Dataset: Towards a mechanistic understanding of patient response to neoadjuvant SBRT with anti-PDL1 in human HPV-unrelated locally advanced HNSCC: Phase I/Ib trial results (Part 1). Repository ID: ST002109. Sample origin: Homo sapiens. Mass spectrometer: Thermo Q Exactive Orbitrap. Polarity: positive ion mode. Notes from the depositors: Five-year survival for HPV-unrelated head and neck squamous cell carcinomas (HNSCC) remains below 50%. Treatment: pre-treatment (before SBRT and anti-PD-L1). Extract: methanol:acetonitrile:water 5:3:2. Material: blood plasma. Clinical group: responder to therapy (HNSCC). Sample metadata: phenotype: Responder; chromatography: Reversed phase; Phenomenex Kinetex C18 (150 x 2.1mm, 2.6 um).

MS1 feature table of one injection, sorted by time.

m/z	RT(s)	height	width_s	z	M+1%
115.016	231	1.6e5	6	-	-
131.024	231	1.2e5	5	-	-
202.509	231	7.9e4	6	-	-
344.014	231	5.9e4	4	-	-
125.530	231	2.1e5	7	-	-
494.323	231	1.1e5	8	-	-
185.989	231	9.6e4	6	-	-
342.014	232	1.7e5	6	-	-
190.979	232	1.4e5	17	-	-
140.011	232	1.1e5	10	-	-
111.092	232	8.3e4	6	-	-
193.999	232	7.9e4	16	-	-
194.975	232	6.6e4	7	-	-
112.087	232	6.3e4	9	-	-
288.160	232	6.0e4	3	-	-
159.989	232	5.6e4	3	-	-
186.076	232	4.4e4	3	-	-
176.952	232	1.4e5	11	-	-
83.040	232	9.5e4	7	-	-
171.076	232	7.4e4	20	-	-
371.326	232	8.4e4	5	-	-
192.976	232	7.9e4	16	-	-
182.033	232	6.8e4	4	-	-
125.082	232	4.8e4	2	-	-
75.101	233	1.0e5	13	-	-
88.113	233	4.5e4	3	-	-
659.834	233	1.0e5	4	-	-
80.050	234	2.2e5	19	-	-
289.142	234	2.1e5	8	-	-
109.102	234	5.7e4	3	-	-
99.014	234	2.9e5	2	-	-
296.648	234	8.9e4	8	-	-
464.130	234	6.1e4	3	-	-
304.143	234	5.3e4	3	-	-
92.007	234	4.5e4	2	-	-
657.225	235	9.4e4	15	-	-
102.067	235	1.8e5	20	-	-
378.241	235	1.2e5	7	-	-
584.204	235	9.1e4	15	-	-
168.065	235	6.0e4	6	-	-
94.066	235	5.0e4	3	-	-
296.146	235	2.5e5	5	-	-
310.162	235	1.3e5	3	-	-
175.955	235	6.9e4	3	-	-
119.025	236	2.7e5	3	-	-
90.006	236	2.2e5	7	-	-
70.013	236	8.3e4	9	-	-
122.071	236	7.2e4	7	-	-
138.495	236	6.7e4	1	-	-
69.495	236	5.9e4	5	-	-
703.212	236	4.3e4	2	-	-
131.035	236	2.5e5	9	-	-
129.536	236	1.8e5	7	-	-
179.014	236	1.0e5	7	-	-
206.020	236	8.9e4	8	-	-
83.040	236	8.5e4	4	-	-
89.011	236	7.9e4	5	-	-
239.118	236	6.9e4	7	-	-
207.501	236	6.7e4	2	-	-
316.659	236	6.4e4	4	-	-
96.515	236	5.5e4	2	-	-
567.114	236	4.7e4	4	-	-
157.994	236	1.3e5	18	-	-
109.376	237	1.6e5	2	-	-
129.055	237	1.6e5	29	-	-
133.927	237	1.6e5	11	-	-
173.956	237	1.5e5	10	-	-
67.997	237	1.4e5	5	-	-
222.016	237	1.3e5	10	-	-
122.964	237	1.2e5	9	-	-
157.006	237	1.1e5	9	-	-
197.000	237	1.1e5	9	-	-
89.004	237	1.1e5	8	-	-
242.022	237	1.0e5	9	-	-
326.919	237	1.0e5	7	-	-
142.962	237	9.7e4	8	-	-
312.942	237	9.2e4	10	-	-
120.015	237	8.6e4	5	-	-
101.035	237	7.2e4	15	-	-
481.981	237	7.2e4	5	-	-
131.053	237	7.0e4	17	-	-
103.039	237	6.3e4	5	-	-
142.122	237	6.2e4	23	-	-
118.065	237	6.1e4	14	-	-
197.013	237	6.0e4	4	-	-
159.988	237	5.7e4	8	-	-
225.991	237	5.4e4	9	-	-
144.043	237	4.6e4	3	-	-
72.938	237	2.5e5	4	-	-
119.523	237	2.5e5	7	-	-
165.007	237	7.5e4	6	-	-
184.485	237	5.9e4	3	-	-
98.017	237	4.0e4	2	-	-
117.960	237	2.0e5	19	-	-
139.963	237	1.6e5	10	-	-
310.854	237	1.1e5	6	-	-
486.960	237	8.2e4	6	-	-
240.180	237	7.6e4	14	-	-
118.050	237	5.6e4	9	-	-
114.074	237	5.1e4	4	-	-
94.066	237	4.9e4	29	-	-
114.964	238	2.3e5	10	-	-
168.016	238	1.2e5	16	-	-
169.006	238	9.4e4	9	-	-
140.070	238	7.8e4	11	-	-
330.915	238	7.8e4	10	-	-
135.992	238	7.6e4	10	-	-
83.040	238	6.6e4	8	-	-
142.959	238	6.2e4	8	-	-
277.860	238	5.8e4	5	-	-
631.191	238	5.7e4	2	-	-
159.986	238	4.6e4	2	-	-
183.985	238	3.2e5	9	-	-
137.000	238	1.8e5	9	-	-
153.998	238	1.5e5	9	-	-
282.910	238	1.5e5	9	-	-
139.999	238	1.3e5	6	-	-
109.377	238	1.3e5	6	-	-
153.916	238	7.5e4	4	-	-
83.486	238	6.8e4	5	-	-
158.117	238	4.3e4	2	-	-
296.538	238	4.0e4	3	-	-
308.857	238	1.7e5	8	-	-
153.011	238	1.0e5	9	-	-
128.514	238	7.7e4	7	-	-
326.937	238	6.2e4	9	-	-
322.077	238	5.7e4	12	-	-
271.916	238	5.6e4	5	-	-
131.023	238	5.6e4	6	-	-
125.096	238	4.4e4	5	-	-
225.015	239	1.4e5	9	-	-
320.883	239	1.3e5	9	-	-
241.001	239	8.8e4	8	-	-
181.072	239	8.4e4	29	-	-
200.033	239	5.9e4	4	-	-
129.959	239	5.7e4	4	-	-
181.025	239	5.1e4	4	-	-
296.038	239	5.1e4	3	-	-
298.082	239	4.8e4	3	-	-
117.028	239	3.1e5	2	-	-
96.515	239	6.7e4	2	-	-
96.961	240	2.3e5	9	-	-
166.991	240	2.3e5	19	-	-
234.956	240	1.8e5	11	-	-
184.485	240	7.3e4	2	-	-
175.954	240	5.4e4	4	-	-
194.975	240	4.3e4	2	-	-
72.938	240	3.1e5	6	-	-
173.960	240	2.7e5	10	-	-
582.206	240	2.5e5	15	-	-
287.888	240	2.1e5	9	-	-
193.989	240	2.0e5	9	-	-
227.011	240	2.0e5	8	-	-
156.994	240	1.8e5	7	-	-
190.967	240	1.7e5	9	-	-
175.492	240	1.6e5	9	-	-
199.975	240	1.6e5	11	-	-
212.011	240	1.4e5	5	-	-
224.996	240	1.4e5	1	-	-
329.006	240	1.2e5	9	-	-
247.943	240	1.2e5	10	-	-
313.928	240	1.1e5	9	-	-
110.052	240	1.1e5	8	-	-
170.985	240	1.1e5	10	-	-
183.982	240	1.0e5	10	-	-
69.496	240	9.0e4	4	-	-
107.518	240	6.7e4	2	-	-
100.012	240	6.3e4	8	-	-
209.946	240	6.0e4	9	-	-
140.021	240	5.6e4	7	-	-
612.184	240	5.3e4	22	-	-
217.104	240	1.2e5	13	-	-
82.639	240	7.0e4	5	-	-
125.964	240	6.4e4	10	-	-
229.011	240	6.3e4	10	-	-
231.993	240	6.3e4	8	-	-
87.005	240	6.2e4	11	-	-
115.522	241	7.2e4	6	-	-
85.068	241	4.5e4	4	-	-
184.989	241	9.7e4	11	-	-
520.139	241	7.2e4	22	-	-
182.033	241	6.6e4	9	-	-
684.201	241	6.4e4	7	-	-
192.964	241	5.4e4	4	-	-
264.180	241	5.0e4	6	-	-
138.495	241	4.7e4	4	-	-
594.157	241	4.0e4	2	-	-
105.091	241	1.1e5	30	-	-
117.028	242	3.4e5	4	-	-
94.546	242	2.9e5	8	-	-
153.033	242	7.2e4	22	-	-
124.544	242	5.9e4	3	-	-
196.997	242	5.2e4	6	-	-
159.989	242	5.0e4	3	-	-
204.086	242	4.9e4	4	-	-
249.939	242	4.9e4	5	-	-
154.967	242	1.9e5	22	-	-
125.038	242	8.9e4	22	-	-
197.992	242	6.0e4	10	-	-
242.982	242	1.9e5	26	-	-
